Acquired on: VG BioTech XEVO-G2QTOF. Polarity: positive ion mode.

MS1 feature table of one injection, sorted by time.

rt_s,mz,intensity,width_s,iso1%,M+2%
344,707.358,3.1e2,4,-,-
344,767.382,2.3e2,3,-,-
344,549.227,2.0e2,4,-,-
344,439.272,1.9e2,5,-,-
345,470.267,3.7e2,4,-,-
345,531.199,2.9e2,3,-,-
345,184.989,1.7e2,4,-,-
345,239.170,1.4e2,3,-,-
345,623.192,1.4e2,4,-,-
345,171.150,1.2e2,5,-,-
346,130.967,2.3e2,6,-,-
346,609.150,1.4e2,4,-,-
346,182.983,1.4e2,4,-,-
346,149.928,1.4e2,3,-,-
346,169.119,1.3e2,3,-,-
346,110.020,2.6e2,2,-,-
347,209.155,1.4e2,4,-,-
347,130.963,1.7e2,7,-,-
347,281.156,1.2e2,8,-,-
348,623.213,2.1e2,10,-,-
348,723.206,1.5e2,12,-,-
349,449.235,2.1e2,6,-,-
349,147.933,2.0e2,10,-,-
349,1019.479,1.6e2,7,-,-
351,612.289,3.7e2,10,-,-
351,1169.960,3.7e2,7,-,-
351,1160.454,3.4e2,9,-,-
351,95.087,3.2e2,9,-,-
351,1075.528,2.0e2,9,-,-
351,504.297,1.7e2,9,-,-
351,1404.108,1.6e2,8,-,-
351,983.369,1.3e2,9,-,-
354,107.086,3.8e2,9,-,-
354,151.074,3.7e2,9,-,-
354,434.232,2.9e2,11,-,-
354,125.060,2.1e2,10,-,-
354,955.509,2.0e2,7,-,-
354,639.160,1.6e2,10,-,-
354,190.959,1.3e2,11,-,-
354,530.313,1.2e2,12,-,-
355,682.182,1.4e2,12,-,-
356,1038.498,1.2e2,10,-,-
358,130.966,2.8e2,5,-,-
358,153.127,2.2e2,12,-,-
359,195.994,1.2e2,2,-,-
359,549.209,3.9e2,3,-,-
360,569.220,3.5e2,2,-,-
360,601.276,1.9e2,6,-,-
360,381.128,2.2e2,4,-,-
360,169.121,1.4e2,4,-,-
361,291.605,1.5e2,5,-,-
362,139.110,1.3e2,4,-,-
362,467.238,3.1e2,2,-,-
362,542.221,1.8e2,2,-,-
363,317.171,1.4e2,2,-,-
363,171.150,1.2e2,6,-,-
363,133.100,2.4e2,5,-,-
363,139.987,1.7e2,2,-,-
363,155.070,1.3e2,3,-,-
363,449.243,1.7e2,3,-,-
363,568.228,2.1e2,2,-,-
363,147.115,2.1e2,3,-,-
364,149.930,1.6e2,3,-,-
364,158.003,1.5e2,6,-,-
364,171.990,1.4e2,1,-,-
364,467.245,1.2e2,1,-,-
364,125.094,2.0e2,2,-,-
364,90.505,2.0e2,2,-,-
364,295.226,1.4e2,3,-,-
364,223.988,1.3e2,2,-,-
365,548.332,3.2e2,2,-,-
365,110.019,3.9e2,7,-,-
365,184.984,2.9e2,1,-,-
365,153.127,2.3e2,2,-,-
365,163.038,1.8e2,4,-,-
365,239.164,1.6e2,3,-,-
366,485.248,3.2e2,1,-,-
366,169.978,2.7e2,3,-,-
366,186.959,2.4e2,2,-,-
366,171.136,1.5e2,4,-,-
366,209.156,1.2e2,4,-,-
367,125.098,2.3e2,6,-,-
367,451.238,1.4e2,1,-,-
367,639.237,1.4e2,1,-,-
367,149.933,1.2e2,3,-,-
367,639.252,1.4e2,3,-,-
367,188.956,1.5e2,2,-,-
368,171.145,1.7e2,3,-,-
368,90.506,2.4e2,2,-,-
368,223.992,1.9e2,1,-,-
368,149.930,1.3e2,2,-,-
368,158.003,2.2e2,1,-,-
368,182.985,2.1e2,1,-,-
368,197.152,1.6e2,2,-,-
368,184.984,2.7e2,3,-,-
368,504.297,3.7e2,3,-,-
368,469.253,3.4e2,2,-,-
368,128.950,2.3e2,7,-,-
368,284.167,1.3e2,2,-,-
368,190.958,1.3e2,2,-,-
